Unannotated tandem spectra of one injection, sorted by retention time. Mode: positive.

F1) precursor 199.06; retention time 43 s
> 70 %: [84.9593]
30–70 %: [142.9499]
10–30 %: [114.9552]
≤ 10 %: [53.9792, 99.0565, 137.1242, 138.1776, 158.0855, 177.1909, 185.9408, 186.9605]

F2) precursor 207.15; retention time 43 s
> 70 %: [101.9514, 145.9739, 150.9498]
30–70 %: [71.9204, 88.9804, 132.9550, 144.9170, 188.9146]
10–30 %: [160.9962, 165.0421, 174.8661, 178.9342, 189.9192]
≤ 10 %: [128.9802]

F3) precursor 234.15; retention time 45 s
> 70 %: [215.8671]
30–70 %: [216.8842]
10–30 %: [148.0310, 187.9916, 201.9158, 206.0878]
≤ 10 %: [145.9128, 160.1023, 175.0895, 176.0931, 189.9410, 190.8425, 205.0401]

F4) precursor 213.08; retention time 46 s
> 70 %: [166.8722, 180.8590]
30–70 %: [71.9234, 77.9175, 82.8713, 170.9019, 195.0236]
10–30 %: [87.9528, 154.0857, 185.0071, 196.1271]
≤ 10 %: [153.0282, 165.1958, 169.9420]

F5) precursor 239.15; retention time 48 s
> 70 %: [206.8064]
10–30 %: [182.0118, 195.0602, 220.8946, 224.8014]
≤ 10 %: [78.0371, 90.9630, 180.8132, 192.8401, 222.0118]

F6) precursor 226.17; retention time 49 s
> 70 %: [169.9276, 184.0154]
30–70 %: [207.8813]
10–30 %: [126.8904, 141.8452, 157.9912, 194.0751, 208.9461]
≤ 10 %: [124.0248, 140.0786, 165.9622, 190.0336, 197.8622, 211.1609]

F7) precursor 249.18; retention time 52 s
> 70 %: [231.0439]
30–70 %: [216.7659]
10–30 %: [231.8984]
≤ 10 %: [90.9033, 188.9745, 202.9909, 220.0359]

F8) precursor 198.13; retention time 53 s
> 70 %: [127.9548]
30–70 %: [84.9930, 179.9600]
10–30 %: [81.9441, 113.9576, 152.9293, 155.0044]
≤ 10 %: [70.9502, 112.9382, 123.9643, 126.9061, 140.0230, 154.0959, 170.0184]

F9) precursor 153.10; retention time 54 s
> 70 %: [135.0134]
30–70 %: [83.8756, 108.9277, 135.9382]
10–30 %: [92.8571, 97.0277, 107.8717, 125.0685]
≤ 10 %: [80.9167, 84.9612, 124.1667, 139.1154]

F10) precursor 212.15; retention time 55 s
> 70 %: [169.9767]
10–30 %: [194.0091, 195.0294]
≤ 10 %: [113.9318, 166.0199, 166.9546, 168.0038, 177.0212, 179.9268, 183.9824]

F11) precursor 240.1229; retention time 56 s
> 70 %: [185.9432, 199.9470]
30–70 %: [171.9926, 223.9873]
10–30 %: [157.8906, 182.9510, 195.9148, 224.9424]
≤ 10 %: [79.9317, 128.9188, 151.9024, 156.0700, 179.9900, 200.8138]

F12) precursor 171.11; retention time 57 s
> 70 %: [88.9215]
30–70 %: [152.9041]
10–30 %: [138.9590, 153.8588]
≤ 10 %: [110.9319, 112.0587, 125.9115, 126.9125, 140.0642, 141.0460]

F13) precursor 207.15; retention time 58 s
> 70 %: [101.9126, 145.9412]
30–70 %: [147.8708]
10–30 %: [119.9882, 151.1048, 164.9015, 189.0705]
≤ 10 %: [71.9251, 88.9270, 105.8813, 144.9590, 150.0513, 174.8653, 189.9902]

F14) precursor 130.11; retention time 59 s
> 70 %: [59.9714, 112.9994]
30–70 %: [74.0455, 111.9802]
10–30 %: [101.9252]
≤ 10 %: [87.9638, 100.0452]

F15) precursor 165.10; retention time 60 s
> 70 %: [121.9663]
10–30 %: [94.9114, 96.9400, 120.0513, 120.8908, 122.9756]
≤ 10 %: [103.0624, 136.9329, 137.9324, 146.9145, 148.0597]

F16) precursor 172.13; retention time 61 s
> 70 %: [154.9247]
30–70 %: [127.8841, 153.9527]
10–30 %: [88.9440, 126.0015]
≤ 10 %: [71.9487, 89.9821, 95.9515, 109.9496, 113.9907, 126.9915, 129.0810, 136.0168, 143.9945]

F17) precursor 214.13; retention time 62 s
> 70 %: [195.9410]
30–70 %: [128.9329, 155.9251, 157.9315, 182.0833, 196.8950]
10–30 %: [84.8649, 130.0537, 137.9388, 144.0054, 154.9768, 168.0082, 168.9372, 171.0295]

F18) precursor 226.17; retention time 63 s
> 70 %: [179.8431]
10–30 %: [169.9358, 183.9874]
≤ 10 %: [166.8605, 207.9633]

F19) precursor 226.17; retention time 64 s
> 70 %: [149.9722]
30–70 %: [139.9765]
10–30 %: [170.1036]
≤ 10 %: [142.0724, 184.1193]

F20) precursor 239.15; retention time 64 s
> 70 %: [181.9759]
30–70 %: [195.0046, 220.9762]
10–30 %: [179.8822, 221.9729]
≤ 10 %: [71.9820, 126.9661, 133.0172, 148.9425, 152.9727, 168.9944, 176.9794, 178.8569, 193.0066]

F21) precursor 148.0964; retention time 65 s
> 70 %: [139.9855]
10–30 %: [57.9859, 90.9378, 131.9578, 132.9417]
≤ 10 %: [88.0084, 106.8674, 107.9080, 113.0275, 116.9099, 126.0166, 142.0794]

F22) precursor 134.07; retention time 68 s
> 70 %: [97.9860, 115.9532]
10–30 %: [85.9494]
≤ 10 %: [72.0787]

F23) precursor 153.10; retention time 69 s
> 70 %: [134.9372]
10–30 %: [83.9509, 94.9015, 108.9139, 123.9270, 135.9489]
≤ 10 %: [82.0966, 83.0667, 97.9868, 107.1352, 111.0166, 123.0355, 125.0146]

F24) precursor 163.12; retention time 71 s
> 70 %: [131.8792]
30–70 %: [105.9259]
10–30 %: [84.0140, 120.0023, 129.9217]
≤ 10 %: [101.0698, 105.0775, 121.9754, 145.0084, 145.8945]

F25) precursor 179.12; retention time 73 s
> 70 %: [131.9100]
30–70 %: [121.9086, 147.9698, 160.9685, 161.8928]
10–30 %: [102.9075, 119.9517, 129.9632, 136.0403, 136.8623]
≤ 10 %: [102.0269, 133.9468, 135.0551, 147.0725]

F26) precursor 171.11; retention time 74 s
> 70 %: [88.8914, 152.9928, 153.9467]
30–70 %: [57.9232]
10–30 %: [71.9146, 95.9143, 113.0327, 113.8895, 126.1163, 138.9402, 142.9965]
≤ 10 %: [109.0431, 111.9669, 135.9790]

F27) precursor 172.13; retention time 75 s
> 70 %: [153.9444]
30–70 %: [71.8802, 111.8837, 113.9387]
10–30 %: [57.8905, 69.9198, 95.9196, 97.9542, 115.9095, 127.8531, 154.9475]
≤ 10 %: [96.8875, 112.9732, 129.9190]

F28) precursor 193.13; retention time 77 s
> 70 %: [174.9449]
30–70 %: [134.9824]
10–30 %: [101.9362, 102.9066, 115.9374, 116.9854, 133.9290, 148.9284, 156.9907]
≤ 10 %: [58.9639, 147.9816, 161.9236, 164.9456, 175.9337]

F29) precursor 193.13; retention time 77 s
> 70 %: [193.1333]
10–30 %: [99.0997, 103.0941, 121.0760, 135.0920]
≤ 10 %: [102.0910, 113.1540, 117.1095, 131.0595, 133.0406, 133.0743, 135.1209, 147.0919, 175.1232]

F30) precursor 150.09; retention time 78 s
> 70 %: [121.9586, 132.9812]
30–70 %: [123.0260, 134.9352, 140.1304]
10–30 %: [80.9519, 85.8903, 105.0070, 106.9404, 108.1003, 108.9953, 120.0465, 121.1438, 131.9040]

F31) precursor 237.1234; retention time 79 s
> 70 %: [181.9390]
30–70 %: [195.0192, 221.0159]
10–30 %: [71.8894, 179.9782, 206.9993, 211.0157, 221.9971]
≤ 10 %: [152.9380, 166.0004, 166.8931, 174.9278, 178.9498, 194.0306]

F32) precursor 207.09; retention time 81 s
> 70 %: [188.9619]
10–30 %: [145.0147, 150.9484, 189.9483]
≤ 10 %: [71.9704, 101.0000, 101.9171, 132.9614, 147.9181, 161.0396, 161.9269, 162.8880, 164.9380, 179.1177]

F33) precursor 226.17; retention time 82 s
> 70 %: [169.9669, 207.9727]
30–70 %: [183.9279]
10–30 %: [95.9368, 123.9617, 155.9523, 164.0159, 179.8908, 208.9380]
≤ 10 %: [141.9115, 165.9401, 190.0942, 193.9379, 194.9947]

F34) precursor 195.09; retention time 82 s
> 70 %: [153.9536]
30–70 %: [135.9366]
10–30 %: [137.9674, 141.9086, 176.9396, 177.9475]

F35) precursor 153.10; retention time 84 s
> 70 %: [134.9035, 135.9172]
30–70 %: [83.9244]
10–30 %: [110.9961, 124.9278]
≤ 10 %: [94.9707, 108.9490, 109.9297, 120.9494, 122.9746, 123.9842]

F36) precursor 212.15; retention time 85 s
> 70 %: [194.0200]
30–70 %: [194.9747]
10–30 %: [124.9714, 125.9672, 169.9444]
≤ 10 %: [113.9032, 124.0264, 165.9903, 168.9980, 179.8776, 184.0179]

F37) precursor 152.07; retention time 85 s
> 70 %: [109.9320]
30–70 %: [121.0160, 133.9640, 134.9606, 137.1171]
10–30 %: [80.9668, 124.0683]
≤ 10 %: [83.9814, 93.8584, 106.8914, 107.9016, 111.0274, 121.8765, 128.9745]

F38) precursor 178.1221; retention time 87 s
> 70 %: [131.8501, 160.9449]
10–30 %: [136.0059, 151.9489, 161.9870]
≤ 10 %: [79.8800, 119.8877, 121.0408, 129.9402, 132.9213, 135.0142, 136.8976, 146.9133, 147.9959]

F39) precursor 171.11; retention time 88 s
> 70 %: [152.9102]
30–70 %: [88.9116]
10–30 %: [142.9480, 153.8912]
≤ 10 %: [57.9599, 85.9835, 96.0093, 126.0123, 128.9591, 138.9813]

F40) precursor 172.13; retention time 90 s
> 70 %: [108.8939, 153.9470]
30–70 %: [154.8858]
10–30 %: [88.9633, 97.9360, 111.9120, 114.0284, 127.9201, 130.0166, 139.8462]
≤ 10 %: [71.9564, 90.0038, 112.9690, 126.9836]

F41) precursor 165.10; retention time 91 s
> 70 %: [122.9841, 146.9363]
30–70 %: [121.9314, 147.9701]
10–30 %: [133.9928, 136.0780, 137.0575, 137.9481]
≤ 10 %: [95.0354, 101.0779, 108.0474, 108.9800, 118.8782, 120.9436]

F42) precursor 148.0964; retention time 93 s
> 70 %: [131.9533, 132.9865]
30–70 %: [107.0125, 121.9955, 140.0662]
10–30 %: [81.9622, 93.8574, 112.9940, 115.8755, 117.9934, 118.9121]
≤ 10 %: [91.0381, 108.0285, 141.0331]

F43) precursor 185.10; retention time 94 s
> 70 %: [98.9000]
30–70 %: [166.9172]
10–30 %: [124.9701, 125.9158, 140.0046, 153.0211, 168.0385]
≤ 10 %: [104.8689, 120.9755, 124.0190, 138.9973, 142.9523, 148.9825, 157.1324]

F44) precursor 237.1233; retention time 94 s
> 70 %: [181.9720, 221.0287]
30–70 %: [195.0569]
10–30 %: [193.0841, 206.8804, 211.0875, 222.0183]
≤ 10 %: [166.0062, 166.9345, 178.9762, 180.0877, 181.0031, 194.0069, 203.0086]

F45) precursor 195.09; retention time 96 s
> 70 %: [176.9462]
30–70 %: [137.8950]
10–30 %: [135.9647, 148.9884, 150.9884, 153.9390, 177.9339]
≤ 10 %: [133.1221, 134.8797, 136.9449, 147.9271, 152.9781, 162.9713, 166.9942]

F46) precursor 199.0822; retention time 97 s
> 70 %: [170.9330]
30–70 %: [180.9217]
10–30 %: [141.9072, 181.9286]
≤ 10 %: [125.0029, 126.0458, 138.9585, 139.9020, 151.0588, 153.9617, 154.9932, 162.9280, 164.0667, 167.0300]

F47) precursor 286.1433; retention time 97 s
> 70 %: [268.0206]
30–70 %: [200.9936]
10–30 %: [182.9437, 211.0360, 225.9989, 228.8903, 253.9452, 269.0386]
≤ 10 %: [172.9823, 184.9364, 239.1004, 242.0648, 249.9971, 258.0774]

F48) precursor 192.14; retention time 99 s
> 70 %: [174.0239]
30–70 %: [132.9529]
10–30 %: [156.0042]
≤ 10 %: [57.9063, 97.9602, 115.9195, 131.9245, 163.9768]

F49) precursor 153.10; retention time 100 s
> 70 %: [134.9141]
30–70 %: [124.9017]
10–30 %: [84.0200, 95.0227, 110.9354, 135.8662]
≤ 10 %: [81.0726, 86.9075, 96.9432, 111.9819, 122.9828]

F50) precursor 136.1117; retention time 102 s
> 70 %: [119.0363]
30–70 %: [107.0726]
10–30 %: [121.0880, 136.1119]
≤ 10 %: [102.0141, 120.0802]

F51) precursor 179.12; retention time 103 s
> 70 %: [160.9546]
30–70 %: [161.9626]
10–30 %: [115.0257, 119.9614, 133.0135, 134.9059, 136.9270, 146.9689, 150.9501]
≤ 10 %: [107.9109, 113.9046, 122.9877, 136.0301, 149.9573]

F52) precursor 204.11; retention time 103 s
> 70 %: [139.8683]
30–70 %: [133.9294, 172.0069]
10–30 %: [161.9600, 175.9167, 185.8992, 186.9337]
≤ 10 %: [80.9885, 99.9986, 143.9599, 147.8876, 154.0236, 160.9086, 172.8898]

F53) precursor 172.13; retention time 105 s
> 70 %: [153.9563]
10–30 %: [96.8788, 113.9835, 126.0395, 127.9091, 135.9801, 139.9701, 154.9862]
≤ 10 %: [88.9966, 96.0017, 97.8574, 111.9555, 112.9461, 141.0218]

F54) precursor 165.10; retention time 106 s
> 70 %: [122.9772, 146.9063, 149.8669]
30–70 %: [122.0258, 137.0284, 147.9847]
10–30 %: [94.9335, 99.0452, 106.9317, 107.9468, 108.9481, 120.9992]
≤ 10 %: [103.8858, 148.9389]

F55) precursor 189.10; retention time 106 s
> 70 %: [143.9830, 170.9763]
30–70 %: [105.9582, 171.9991]
10–30 %: [127.9921, 128.9226, 129.9145, 132.0103, 156.8428, 158.0033, 158.8651, 160.9392]
≤ 10 %: [94.0310, 146.9533]

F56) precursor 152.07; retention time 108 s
> 70 %: [134.8626]
30–70 %: [124.0749, 133.8587]
10–30 %: [109.8690, 110.9660, 120.9254]
≤ 10 %: [81.0612, 106.9674, 121.8908, 136.9473]

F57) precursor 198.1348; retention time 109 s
> 70 %: [120.8872, 181.9537]
30–70 %: [79.8969, 153.9952, 167.8920, 182.9967]
10–30 %: [129.9569, 139.9300, 158.8709, 171.9546]
≤ 10 %: [136.9469, 157.9340, 164.0569, 170.9577]

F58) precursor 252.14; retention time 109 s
> 70 %: [234.0145]
30–70 %: [192.9621, 223.9925]
10–30 %: [206.1011, 234.9464]
≤ 10 %: [162.9903, 182.0946, 191.9200, 193.9843, 207.0431, 207.9637, 209.0483, 215.9640, 219.8720]

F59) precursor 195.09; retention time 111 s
> 70 %: [176.9598]
30–70 %: [137.9032]
10–30 %: [148.9527, 177.9329]
≤ 10 %: [109.9258, 124.0314, 124.9973, 135.9587, 138.9799, 149.8969, 151.0970, 151.9563, 152.9841, 154.0069]

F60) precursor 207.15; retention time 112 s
> 70 %: [188.9535]
30–70 %: [107.9699, 147.9728, 189.9261]
10–30 %: [71.9070, 105.9123, 121.9681, 142.9459, 151.0854, 160.9695, 161.9940, 162.8997, 165.0511, 178.9468]

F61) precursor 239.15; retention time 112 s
> 70 %: [181.9781, 220.9832]
30–70 %: [194.9975]
10–30 %: [178.8778, 197.0102, 202.9676, 206.8905, 222.0728]
≤ 10 %: [139.0105, 150.0880, 167.0891, 193.0513, 193.9427, 211.0347]

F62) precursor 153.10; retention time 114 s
> 70 %: [134.9584]
30–70 %: [83.9121, 124.9690]
10–30 %: [111.0674, 135.9790]
≤ 10 %: [95.0110, 107.9543, 137.9491]

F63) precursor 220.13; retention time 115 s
> 70 %: [201.9624]
30–70 %: [132.8989, 175.9645]
10–30 %: [71.8886, 123.8303, 134.9467, 148.0731, 148.9516, 161.9466, 173.9797, 174.9453, 192.0901, 203.0248, 204.9519]

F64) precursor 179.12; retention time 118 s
> 70 %: [160.9143]
30–70 %: [147.0355, 161.9850]
10–30 %: [120.0637, 123.0671, 132.8977, 133.9990, 137.0305, 151.0152]
≤ 10 %: [91.0243, 92.9106, 93.9663, 114.8569, 131.9636]

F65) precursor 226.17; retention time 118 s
> 70 %: [208.0095]
30–70 %: [169.9433, 183.9832]
10–30 %: [155.9988, 163.9784, 164.9887, 165.9589, 179.8999, 209.0079]
≤ 10 %: [123.9232, 141.9601, 152.0130, 193.8555, 197.9412]

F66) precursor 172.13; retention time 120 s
> 70 %: [153.9215]
30–70 %: [125.9913, 154.9723]
10–30 %: [112.0055, 127.8481]
≤ 10 %: [83.8913, 85.8850, 88.9385, 90.0141, 97.8589, 113.0196, 113.9744, 139.8500, 156.9543]

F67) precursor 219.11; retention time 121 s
> 70 %: [172.8600, 200.9709]
30–70 %: [132.9220, 159.9437, 174.9996]
10–30 %: [136.9447, 154.9785, 174.0169, 176.0741, 191.0460, 202.0675, 202.9660]
≤ 10 %: [158.9614, 176.8880]

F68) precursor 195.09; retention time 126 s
> 70 %: [95.9053, 176.9730, 177.9572]
30–70 %: [137.8682]
10–30 %: [130.8687, 135.0264, 149.9343, 152.9225, 166.9388]
≤ 10 %: [99.9675, 135.9810, 148.8467, 153.8877, 162.9769]

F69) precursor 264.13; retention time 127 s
> 70 %: [168.9472, 245.9620]
10–30 %: [114.8773, 126.8658, 149.9255, 203.9204, 218.0319, 218.9973, 219.9660, 228.0768, 246.9291]
≤ 10 %: [165.0754, 177.9177, 222.0677]

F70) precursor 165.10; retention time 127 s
> 70 %: [136.9094, 146.9423]
30–70 %: [119.8643, 123.0061, 132.8741, 147.8942]
10–30 %: [149.9513]
≤ 10 %: [93.9301, 97.0406, 106.0050, 133.9731, 136.0098, 138.0754]

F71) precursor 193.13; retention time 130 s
> 70 %: [174.9411]
10–30 %: [79.9389, 151.0206, 161.8873, 175.9468]
≤ 10 %: [85.9663, 98.0551, 133.9367, 135.9439, 147.0342, 157.1020, 160.8945, 165.0289, 166.0200]

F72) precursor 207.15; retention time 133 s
> 70 %: [142.9103, 188.8923, 189.9695]
30–70 %: [147.9188]
10–30 %: [150.9244, 160.9250, 162.0443, 164.9518, 174.9285, 178.9503]
≤ 10 %: [85.8684, 121.9163, 132.8652, 163.0137]

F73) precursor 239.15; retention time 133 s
> 70 %: [181.9775, 221.0027]
30–70 %: [195.0506]
10–30 %: [179.0643, 193.0329, 207.0236, 221.8653]
≤ 10 %: [71.9280, 165.0701, 179.9641, 193.9575, 196.8605, 202.9139, 211.1256]

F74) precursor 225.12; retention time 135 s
> 70 %: [178.9465, 206.9740]
10–30 %: [163.0109, 164.9154, 181.0366, 196.9536, 207.9028]
≤ 10 %: [106.9826, 125.0268, 138.9614, 160.9306, 180.0674, 188.9367, 193.0151]

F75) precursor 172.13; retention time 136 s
> 70 %: [153.8929]
10–30 %: [111.9219, 125.9267, 139.8243, 154.9194]
≤ 10 %: [84.0073, 89.0220, 89.9852, 97.9674, 113.9946, 130.0577, 135.9273, 136.9803, 143.8949]

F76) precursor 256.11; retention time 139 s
> 70 %: [166.8848, 237.9906]
30–70 %: [87.9337]
10–30 %: [138.8933, 223.9225, 238.9606]
≤ 10 %: [184.0206, 192.1481, 195.9885, 207.9606, 210.0094, 211.0629, 211.8708, 219.9537]

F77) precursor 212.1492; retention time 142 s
> 70 %: [193.9394, 194.9566]
10–30 %: [165.9219, 169.9720]
≤ 10 %: [126.0292, 135.9791, 151.9744, 179.8706, 183.9943]

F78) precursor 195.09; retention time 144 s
> 70 %: [88.9353, 132.9397]
30–70 %: [176.9550]
10–30 %: [106.9257, 137.8982, 150.9434]
≤ 10 %: [177.9311]

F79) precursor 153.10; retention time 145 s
> 70 %: [84.0006, 111.0045, 125.0590, 134.9339, 135.9860]
10–30 %: [92.9517, 120.9813]
≤ 10 %: [70.9454, 90.8841, 108.1103, 109.9638, 123.9530]

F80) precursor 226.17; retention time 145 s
> 70 %: [207.9390]
30–70 %: [169.9821, 179.9296, 183.9588, 194.9838]
10–30 %: [149.0011, 208.9350]
≤ 10 %: [142.0082, 151.9022, 166.1024, 183.0173, 189.9648, 193.9573, 198.0794]

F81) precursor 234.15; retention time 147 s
> 70 %: [146.8779, 215.9128]
10–30 %: [99.9793, 118.9701, 147.9852, 187.9374, 205.9946, 216.9761]
≤ 10 %: [86.0203, 132.9119, 174.9126, 190.1355, 191.9621, 198.9817]

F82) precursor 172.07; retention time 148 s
> 70 %: [127.8884]
30–70 %: [153.8868]
10–30 %: [154.8866]
≤ 10 %: [113.8766, 139.8565]

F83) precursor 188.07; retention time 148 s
> 70 %: [169.9897]
30–70 %: [170.9030]
10–30 %: [123.0395, 145.9475, 155.9163, 160.0189, 160.9996]
≤ 10 %: [104.0052, 113.9967, 127.9602, 142.0667, 152.0531]

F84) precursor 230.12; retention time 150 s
> 70 %: [215.0941, 230.1176]
30–70 %: [92.1307]
10–30 %: [184.1903]
≤ 10 %: [59.9692, 62.0689, 67.8825, 107.0652, 139.1101, 144.1031, 174.0555, 186.0910, 200.0704, 207.0820]

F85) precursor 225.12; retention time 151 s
> 70 %: [178.9810, 206.9550]
10–30 %: [162.9658, 164.9341, 180.9273, 192.9691, 207.8943]
≤ 10 %: [99.9272, 152.9642, 163.9417, 180.0008, 182.0934, 188.8415, 197.1021]

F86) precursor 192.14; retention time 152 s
> 70 %: [174.0362]
10–30 %: [156.0017, 174.8826]
≤ 10 %: [115.9464, 147.9734, 149.8950, 159.9142, 164.0125, 176.9075]

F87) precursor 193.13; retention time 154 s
> 70 %: [149.9405]
30–70 %: [160.9866, 174.9211]
10–30 %: [164.8854]
≤ 10 %: [136.9635, 147.0168, 147.8904, 148.8806, 150.9783, 157.0079, 175.9133]

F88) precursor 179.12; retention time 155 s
> 70 %: [160.9232]
10–30 %: [150.9935, 161.9451]
≤ 10 %: [109.0114, 132.8577, 136.9361, 146.9167, 163.9585]

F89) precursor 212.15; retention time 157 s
> 70 %: [193.9322]
30–70 %: [183.9595]
10–30 %: [165.9155, 169.9375, 194.9142]
≤ 10 %: [139.9619, 152.0874, 152.9071, 154.0339, 166.9069, 176.0105, 180.0197, 197.0115]

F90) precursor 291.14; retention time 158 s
> 70 %: [272.9965]
30–70 %: [273.9530]
10–30 %: [204.9641, 218.9714, 231.0278, 244.9843, 246.9670, 258.9843, 276.0213]
≤ 10 %: [228.9382, 232.0556, 233.1177, 245.9870, 255.1100]

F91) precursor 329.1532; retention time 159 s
> 70 %: [269.9541]
10–30 %: [123.8850, 175.9064, 257.9104, 312.9803]
≤ 10 %: [223.9330, 256.9829, 270.9014, 286.9593, 313.9556]

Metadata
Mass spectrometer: LTQ Orbitrap XL
Study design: Non-target screening of polar organic contaminants in Swiss wastewater effluent using high resolution MS/MS.
Preparation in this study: LC-HRMS/MS on LTQ Orbitrap XL, positive electrospray ionization mode.
Material: wastewater effluent
Method: positive mode, LTQ Orbitrap XL
Study: Characterising Swiss Wastewater with HR-MS/MS 2014
Tags: Wastewater effluent
Repository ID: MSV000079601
